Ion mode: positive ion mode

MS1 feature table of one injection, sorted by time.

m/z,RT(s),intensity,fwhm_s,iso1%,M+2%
203.085,1120,1.9e5,19,-,-
255.969,1123,3.7e5,22,-,-
321.894,1123,2.1e5,22,-,-
115.964,1123,1.6e5,28,-,-
159.969,1126,4.7e5,22,-,-
113.964,1126,4.0e5,28,-,-
211.092,1126,2.3e5,38,-,-
145.954,1126,2.0e5,91,-,-
202.016,1130,4.7e5,110,-,-
188.054,1130,1.6e5,31,-,-
182.985,1133,6.7e5,35,-,-
270.022,1133,5.2e5,63,-,-
158.974,1133,3.1e5,72,-,-
154.990,1133,3.0e5,22,-,-
156.011,1133,2.6e5,22,-,-
293.175,1133,2.4e5,204,-,-
155.003,1133,2.2e5,47,-,-
238.449,1133,2.0e5,41,-,-
200.996,1133,1.8e5,22,-,-
220.042,1133,1.6e5,53,-,-
156.991,1136,3.0e5,38,-,-
207.159,1136,3.0e5,47,-,-
189.097,1136,2.0e5,44,-,-
146.063,1136,1.7e5,69,-,-
140.996,1136,1.6e5,19,-,-
221.043,1139,6.5e5,31,-,-
236.034,1139,5.3e5,25,-,-
113.964,1139,4.4e5,22,-,-
202.016,1139,4.2e5,41,-,-
201.976,1139,3.2e5,44,-,-
234.018,1139,2.8e5,19,-,-
197.014,1139,2.7e5,66,-,-
253.954,1139,2.2e5,28,-,-
316.285,1142,7.8e5,13,-,-
238.050,1142,7.2e5,60,-,-
220.037,1142,6.7e5,25,-,-
141.958,1142,6.1e5,44,-,-
170.033,1142,5.4e5,44,-,-
177.992,1142,3.3e5,50,-,-
205.016,1142,3.3e5,56,-,-
176.984,1142,2.9e5,22,-,-
187.081,1142,2.6e5,38,-,-
114.984,1142,2.5e5,56,-,-
252.102,1142,2.1e5,22,-,-
158.986,1142,1.8e5,41,-,-
203.081,1145,3.2e5,19,-,-
229.141,1145,3.1e5,38,-,-
178.991,1145,2.3e5,66,-,-
183.078,1145,2.2e5,53,-,-
113.060,1145,2.0e5,25,-,-
219.019,1148,7.7e5,16,-,-
229.097,1148,2.6e5,94,-,-
234.019,1148,2.3e5,31,-,-
174.034,1151,5.3e5,44,-,-
288.032,1151,5.2e5,31,-,-
218.044,1151,4.9e5,22,-,-
185.985,1151,3.9e5,85,-,-
186.981,1151,3.8e5,35,-,-
199.013,1151,3.3e5,47,-,-
143.959,1151,3.0e5,22,-,-
156.010,1151,3.0e5,82,-,-
200.000,1151,2.5e5,31,-,-
174.021,1151,2.5e5,63,-,-
175.977,1151,2.3e5,38,-,-
388.121,1151,2.2e5,31,-,-
236.034,1155,5.4e5,22,-,-
154.990,1155,3.1e5,63,-,-
152.477,1155,2.2e5,25,-,-
145.534,1158,7.3e5,16,-,-
100.510,1158,2.9e5,53,-,-
185.066,1158,1.6e5,47,-,-
245.078,1161,4.5e5,13,-,-
149.023,1161,4.3e5,28,-,-
207.159,1161,3.3e5,28,-,-
156.991,1161,3.1e5,75,-,-
202.011,1161,2.2e5,63,-,-
159.969,1164,3.4e5,47,-,-
187.082,1164,3.2e5,28,-,-
135.102,1164,2.8e5,116,-,-
144.958,1164,2.2e5,53,-,-
174.006,1164,2.1e5,72,-,-
337.975,1167,3.4e5,104,-,-
229.097,1167,2.5e5,19,-,-
225.091,1167,2.5e5,66,-,-
296.070,1167,2.4e5,38,-,-
145.954,1167,1.8e5,28,-,-
147.029,1167,1.8e5,22,-,-
183.078,1167,1.7e5,16,-,-
202.996,1167,1.6e5,19,-,-
145.534,1170,4.2e5,41,-,-
157.083,1170,2.8e5,38,-,-
143.959,1170,2.7e5,72,-,-
147.029,1170,2.6e5,31,-,-
191.036,1170,2.2e5,66,-,-
167.530,1170,1.2e5,35,-,-
379.014,1173,4.3e5,304,-,-
241.884,1173,2.8e5,60,-,-
172.018,1173,2.7e5,85,-,-
200.000,1173,2.4e5,16,-,-
223.064,1173,2.1e5,25,-,-
177.992,1173,1.9e5,56,-,-
216.045,1173,1.9e5,19,-,-
113.964,1177,5.0e5,35,-,-
159.969,1177,4.0e5,19,-,-
154.990,1177,3.9e5,56,-,-
219.026,1177,3.4e5,35,-,-
199.013,1177,2.5e5,44,-,-
203.971,1177,2.4e5,122,-,-
176.984,1180,2.7e5,47,-,-
168.051,1180,1.9e5,16,-,-
168.051,1180,1.7e5,44,-,-
202.078,1183,7.7e5,25,-,-
218.044,1183,5.8e5,53,-,-
288.032,1183,4.0e5,44,-,-
201.976,1183,3.7e5,47,-,-
159.969,1183,3.6e5,69,-,-
205.016,1183,3.1e5,72,-,-
391.284,1183,2.8e5,60,-,-
203.085,1183,2.6e5,100,-,-
158.986,1183,2.1e5,22,-,-
174.021,1183,2.1e5,75,-,-
234.018,1186,3.6e5,28,-,-
207.159,1186,2.8e5,63,-,-
160.989,1186,2.8e5,119,-,-
145.535,1186,1.9e5,25,-,-
158.525,1189,4.7e5,25,-,-
149.519,1189,3.7e5,97,-,-
239.059,1189,2.3e5,16,-,-
236.034,1192,5.5e5,44,-,-
539.355,1192,3.2e5,28,-,-
171.099,1192,2.1e5,41,-,-
141.983,1192,2.0e5,16,-,-
216.028,1195,3.8e5,60,-,-
143.959,1195,2.7e5,166,-,-
113.060,1195,1.9e5,63,-,-
1489.761,1195,1.6e5,28,-,-
1498.943,1195,1.5e5,28,-,-
158.525,1199,3.8e5,53,-,-
275.164,1199,3.6e5,35,-,-
111.020,1199,3.3e5,44,-,-
200.000,1199,2.4e5,41,-,-
1498.361,1199,1.5e5,47,-,-
252.102,1199,1.4e5,22,-,-
207.159,1202,3.5e5,69,-,-
156.011,1202,3.2e5,63,-,-
172.005,1202,2.5e5,25,-,-
112.018,1202,2.0e5,47,-,-
140.996,1202,1.8e5,35,-,-
174.034,1205,6.7e5,66,-,-
172.018,1205,4.6e5,22,-,-
185.985,1205,3.9e5,141,-,-
197.014,1205,3.3e5,66,-,-
156.991,1205,3.2e5,35,-,-
135.102,1205,2.8e5,35,-,-
234.018,1205,2.7e5,25,-,-
130.979,1205,2.3e5,28,-,-
169.045,1205,2.0e5,63,-,-
188.054,1205,1.8e5,35,-,-
1495.397,1205,1.7e5,25,-,-
1497.737,1205,1.5e5,25,-,-
1494.686,1205,1.4e5,22,-,-
1491.171,1205,1.2e5,31,-,-
218.044,1208,4.8e5,53,-,-
186.058,1208,3.6e5,91,-,-
174.021,1208,2.9e5,69,-,-
219.027,1208,2.8e5,16,-,-
1491.476,1208,1.8e5,22,82,81
1494.671,1208,1.7e5,19,-,-
1492.738,1208,1.2e5,25,-,-
236.034,1211,5.9e5,19,-,-
170.033,1211,5.7e5,44,-,-
214.090,1211,4.9e5,56,-,-
255.970,1211,3.9e5,63,-,-
150.021,1211,1.9e5,31,-,-
1496.628,1211,1.3e5,28,-,-
202.016,1214,3.9e5,38,-,-
388.121,1214,2.2e5,50,-,-
1489.266,1214,1.5e5,47,-,-
161.969,1214,1.5e5,35,-,-
1490.164,1214,1.3e5,22,-,-
149.045,1217,5.6e5,13,-,-
149.045,1217,3.4e5,31,-,-
154.990,1217,3.0e5,56,-,-
202.077,1217,2.8e5,22,-,-
159.026,1217,2.2e5,41,-,-
149.015,1217,2.2e5,38,-,-
1493.313,1217,1.8e5,19,-,-
157.083,1217,1.7e5,19,-,-
1497.707,1217,1.6e5,38,-,-
1489.997,1217,1.6e5,19,-,-
218.023,1221,8.1e5,35,-,-
156.991,1221,2.9e5,50,-,-
111.020,1221,2.6e5,13,-,-
229.141,1221,2.6e5,78,-,-
176.984,1221,2.4e5,75,-,-
1497.855,1221,1.9e5,16,-,-
223.064,1221,1.9e5,25,-,-
1488.740,1221,1.5e5,16,-,-
1498.782,1221,1.4e5,25,-,-
238.050,1224,7.8e5,75,-,-
186.981,1224,5.7e5,35,-,-
177.992,1224,3.3e5,63,-,-
110.020,1224,3.2e5,63,-,-
199.013,1224,3.2e5,44,-,-
201.102,1224,2.6e5,100,-,-
236.034,1227,5.4e5,13,-,-
159.969,1227,4.5e5,75,-,-
219.027,1227,3.6e5,22,-,-
113.964,1230,4.8e5,41,-,-
270.022,1230,4.7e5,38,-,-
229.097,1230,2.9e5,50,-,-
174.021,1230,2.9e5,135,-,-
115.964,1230,1.8e5,63,-,-
175.977,1230,1.8e5,19,-,-
207.031,1230,1.6e5,25,-,-
109.012,1230,1.5e5,82,-,-
234.018,1233,2.3e5,25,-,-
130.979,1233,2.0e5,41,-,-
112.018,1233,1.8e5,31,-,-
150.041,1233,1.6e5,63,-,-
196.006,1233,1.6e5,44,-,-
201.976,1236,3.7e5,22,-,-
170.534,1236,2.6e5,25,-,-
121.122,1236,2.2e5,66,-,-
236.034,1239,6.6e5,31,-,-
177.034,1239,6.5e5,38,-,-
255.970,1239,3.7e5,60,-,-
177.992,1239,3.5e5,60,-,-
143.959,1239,2.6e5,35,-,-
238.449,1239,2.5e5,154,-,-
175.977,1239,2.3e5,22,-,-
112.018,1239,2.0e5,31,-,-
203.000,1242,3.7e5,47,-,-
110.020,1242,3.5e5,355,-,-
199.975,1242,2.1e5,31,-,-
113.060,1242,1.8e5,38,-,-
209.096,1242,1.4e5,22,-,-
158.525,1246,5.6e5,47,-,-
214.090,1246,4.3e5,22,-,-
160.990,1246,3.2e5,116,-,-
183.137,1246,3.1e5,16,-,-
203.081,1246,2.9e5,63,-,-
197.014,1246,2.7e5,31,-,-
155.003,1246,2.4e5,91,-,-
168.051,1246,1.9e5,110,-,-
171.099,1246,1.8e5,19,-,-
183.138,1249,5.7e5,19,-,-
186.981,1249,4.9e5,44,-,-
433.331,1249,3.4e5,31,-,-
275.889,1249,3.0e5,56,-,-
277.216,1249,2.2e5,13,-,-
160.985,1249,2.1e5,53,-,-
184.005,1252,6.1e5,13,-,-
129.127,1252,5.9e5,9,-,-
202.016,1252,5.4e5,41,-,-
158.974,1252,4.1e5,110,-,-
200.000,1252,2.9e5,38,-,-
199.013,1252,2.7e5,25,-,-
203.086,1252,2.7e5,119,-,-
156.010,1252,2.4e5,97,-,-
130.979,1252,2.4e5,72,-,-
145.966,1252,2.2e5,110,-,-
129.127,1252,2.1e5,22,-,-
158.986,1252,1.6e5,25,-,-
229.097,1255,2.9e5,25,-,-
157.083,1255,2.5e5,31,-,-
134.987,1255,2.3e5,38,-,-
143.959,1255,2.3e5,47,-,-
111.020,1258,3.3e5,38,-,-
234.018,1258,2.6e5,19,-,-
191.037,1258,2.5e5,31,-,-
312.069,1258,1.9e5,28,-,-
183.078,1258,1.8e5,75,-,-
221.043,1261,6.1e5,41,-,-
201.976,1261,4.2e5,31,-,-
186.058,1261,3.8e5,50,-,-
175.977,1261,2.2e5,22,-,-
188.054,1261,2.0e5,47,-,-
284.911,1261,1.8e5,28,-,-
170.033,1264,6.1e5,72,38,-
219.027,1264,3.7e5,63,-,-
156.990,1264,3.1e5,60,-,-
187.082,1264,2.8e5,100,-,-
112.018,1264,2.2e5,38,-,-
115.964,1264,2.1e5,75,-,-
1496.565,1264,1.6e5,28,-,-
1497.028,1264,1.4e5,25,-,-
113.964,1268,3.9e5,19,-,-
154.990,1268,3.5e5,44,-,-
229.097,1268,2.8e5,13,-,-
135.945,1268,1.9e5,47,-,-
218.044,1271,5.1e5,69,-,-
174.033,1271,4.9e5,25,-,-
288.032,1271,4.8e5,100,-,-
159.969,1271,4.5e5,85,-,-
216.028,1271,2.9e5,75,-,-
199.013,1271,2.9e5,13,-,-
174.006,1271,2.3e5,132,-,-
140.996,1271,1.9e5,47,-,-
236.034,1274,5.5e5,25,-,-
172.018,1274,3.8e5,63,-,-
139.988,1274,2.7e5,56,-,-
134.987,1274,2.3e5,119,-,-
126.998,1274,1.9e5,50,-,-
145.954,1274,1.8e5,35,-,-
159.019,1274,1.6e5,31,-,-
200.000,1277,2.9e5,13,-,-
253.954,1277,1.9e5,50,-,-
1491.001,1277,1.5e5,22,-,-
391.284,1280,2.9e5,53,-,-
135.101,1280,2.8e5,110,-,-
157.083,1280,2.8e5,35,-,-
317.104,1283,5.4e5,13,-,-
154.990,1283,3.7e5,53,-,-
156.991,1283,3.5e5,47,-,-
199.013,1283,2.8e5,22,-,-
207.159,1283,2.7e5,19,-,-
139.988,1283,2.2e5,188,-,-
216.045,1283,1.9e5,28,-,-
200.996,1283,1.6e5,35,-,-
1491.930,1283,1.3e5,22,-,-
1488.839,1283,1.2e5,25,-,-
242.084,1286,3.7e5,13,-,-
169.045,1286,2.1e5,38,-,-
1490.798,1286,1.5e5,25,99,-
149.519,1290,4.6e5,28,-,-
111.020,1290,4.5e5,13,-,-
270.022,1290,4.5e5,78,-,-
113.964,1290,4.1e5,22,-,-
202.016,1290,3.9e5,38,-,-
184.006,1290,3.5e5,28,-,-
239.161,1290,3.1e5,25,-,-
203.000,1290,2.8e5,35,-,-
155.003,1290,2.7e5,28,-,-
141.983,1290,1.8e5,60,-,-
111.117,1290,1.8e5,19,-,-
199.013,1293,3.7e5,19,-,-
225.091,1293,3.6e5,41,-,-
200.000,1293,3.2e5,82,-,-
1495.558,1293,1.8e5,22,-,-
113.060,1293,1.7e5,116,-,-
278.916,1293,1.6e5,44,-,-
238.050,1296,5.9e5,53,-,-
202.996,1296,2.3e5,72,-,-
215.164,1299,7.0e5,9,-,-
221.043,1299,5.5e5,44,-,-
188.054,1299,2.4e5,28,-,-
158.986,1299,2.1e5,28,-,-
1493.386,1299,1.9e5,25,-,-
128.951,1299,1.5e5,22,-,-
186.981,1302,5.3e5,31,-,-
100.510,1302,3.3e5,85,-,-
114.984,1302,2.3e5,82,-,-
1498.566,1302,2.2e5,25,-,-
167.530,1302,2.0e5,35,-,-
121.122,1302,1.8e5,31,-,-
182.962,1302,1.6e5,16,-,-
170.033,1305,6.0e5,85,-,-
113.964,1305,5.1e5,16,-,-
219.174,1305,4.3e5,16,-,-
255.970,1305,4.1e5,53,-,-
231.159,1305,4.1e5,22,-,-
214.090,1305,3.7e5,22,-,-
241.884,1305,3.5e5,50,-,-
203.000,1305,2.7e5,31,-,-
250.467,1305,1.9e5,22,-,-
1497.745,1305,1.6e5,41,-,-
229.097,1308,2.5e5,56,-,-
234.018,1308,2.5e5,104,-,-
100.636,1308,1.8e5,60,-,-
1493.523,1308,1.7e5,31,-,-
158.524,1311,5.2e5,151,-,-
154.990,1311,3.9e5,50,-,-
275.164,1311,2.9e5,129,-,-
158.974,1311,2.9e5,41,-,-
252.102,1311,2.1e5,53,-,-
150.041,1311,2.0e5,25,-,-
176.984,1311,1.8e5,78,-,-
140.995,1311,1.6e5,22,-,-
275.889,1315,3.3e5,66,-,-
191.036,1315,1.7e5,22,-,-
419.087,1318,5.5e5,226,-,-
186.981,1318,5.3e5,22,-,-
288.032,1318,4.1e5,47,-,-
214.090,1318,4.0e5,31,-,-
337.975,1318,2.8e5,147,-,-
155.003,1318,2.3e5,97,-,-
145.954,1318,1.7e5,47,-,-
186.058,1321,4.2e5,47,-,-
236.034,1321,3.4e5,19,-,-
199.013,1321,3.2e5,69,-,-
183.078,1321,2.1e5,25,-,-
100.510,1324,3.2e5,28,-,-
143.959,1324,3.2e5,113,-,-
203.000,1324,2.9e5,50,-,-
156.010,1324,2.6e5,85,-,-
135.102,1324,1.8e5,28,-,-
170.096,1327,7.3e5,16,-,-
170.095,1327,5.1e5,13,-,-
202.016,1327,4.0e5,31,-,-
